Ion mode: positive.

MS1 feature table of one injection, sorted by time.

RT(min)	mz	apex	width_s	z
16.84	607.587	7.5e1	6	-
16.84	567.572	6.7e1	8	-
16.84	407.340	5.9e1	4	-
16.84	354.286	5.7e1	5	-
16.84	637.642	5.0e1	7	-
16.84	760.582	4.2e1	8	-
16.84	721.513	3.2e1	4	-
16.84	381.321	6.4e1	19	-
16.84	674.512	5.6e1	5	-
16.84	597.625	4.3e1	7	-
16.84	653.683	3.1e1	3	-
16.85	424.365	1.2e2	11	-
16.85	584.500	1.0e2	4	-
16.85	546.493	9.4e1	9	-
16.85	616.580	8.7e1	9	-
16.85	565.549	6.7e1	7	-
16.85	497.394	6.3e1	5	-
16.85	429.317	6.2e1	7	-
16.85	635.627	6.1e1	27	-
16.85	368.304	6.1e1	4	-
16.85	660.502	5.2e1	4	-
16.85	717.571	4.1e1	4	-
16.85	513.531	3.2e1	3	-
16.86	413.275	1.1e2	13	-
16.86	505.430	9.6e1	4	-
16.86	638.652	7.9e1	5	1
16.86	627.531	7.0e1	4	-
16.86	582.490	6.9e1	8	-
16.86	619.589	6.6e1	10	-
16.86	644.494	6.5e1	13	-
16.86	476.410	6.4e1	7	-
16.86	313.234	5.8e1	10	-
16.86	745.590	5.2e1	8	-
16.86	434.371	5.1e1	5	-
16.86	472.379	4.8e1	7	-
16.86	618.478	4.1e1	4	-
16.87	508.473	1.1e2	10	-
16.87	463.397	9.9e1	9	-
16.87	543.449	9.3e1	9	-
16.87	616.467	8.4e1	7	-
16.87	490.422	6.9e1	7	-
16.87	474.388	5.3e1	5	-
16.87	395.331	4.7e1	7	-
16.87	749.551	4.5e1	5	-
16.87	215.128	3.9e1	11	-
16.87	834.632	3.3e1	5	-
16.88	524.515	1.0e2	3	-
16.88	558.482	9.7e1	8	-
16.88	527.439	9.3e1	11	-
16.88	439.387	7.9e1	5	-
16.88	652.664	7.3e1	5	-
16.88	698.605	7.3e1	4	-
16.88	397.333	6.6e1	7	-
16.88	688.675	5.5e1	13	-
16.88	500.396	5.0e1	3	-
16.88	279.163	4.8e1	10	-
16.88	673.542	4.1e1	4	-
16.88	570.596	3.6e1	11	-
16.88	789.608	3.2e1	4	-
16.89	455.387	1.1e2	6	-
16.89	507.443	9.1e1	5	-
16.89	644.616	7.9e1	7	-
16.89	533.480	6.5e1	8	-
16.89	433.346	6.0e1	6	-
16.89	653.533	5.5e1	6	-
16.89	696.607	5.0e1	4	-
16.89	674.496	4.7e1	7	-
16.89	389.284	4.4e1	5	-
16.90	507.452	8.9e1	6	-
16.90	660.636	8.4e1	13	-
16.90	540.437	8.4e1	7	-
16.90	613.519	8.3e1	5	-
16.90	641.524	8.0e1	6	-
16.90	453.411	7.1e1	15	-
16.90	417.314	5.7e1	10	-
16.90	553.444	4.8e1	5	-
16.90	470.458	4.1e1	6	-
16.90	389.293	4.1e1	5	-
16.90	659.517	1.0e2	4	-
16.90	850.260	9.7e1	5	1
16.90	467.425	9.7e1	4	-
16.90	435.365	8.2e1	9	-
16.90	629.529	8.0e1	6	-
16.90	537.510	7.6e1	13	-
16.90	540.449	7.3e1	8	-
16.90	605.584	6.8e1	5	-
16.90	425.380	6.5e1	6	-
16.90	368.311	5.8e1	6	-
16.90	728.577	4.7e1	6	-
16.90	702.684	4.4e1	4	-
16.90	511.392	4.2e1	10	-
16.90	686.535	4.0e1	6	-
16.90	706.728	3.2e1	7	-
16.90	839.584	3.0e1	4	-
16.91	615.496	1.1e2	6	-
16.91	574.527	1.0e2	9	1
16.91	662.640	9.6e1	6	-
16.91	584.494	9.3e1	8	-
16.91	616.571	9.2e1	4	-
16.91	481.437	8.7e1	8	-
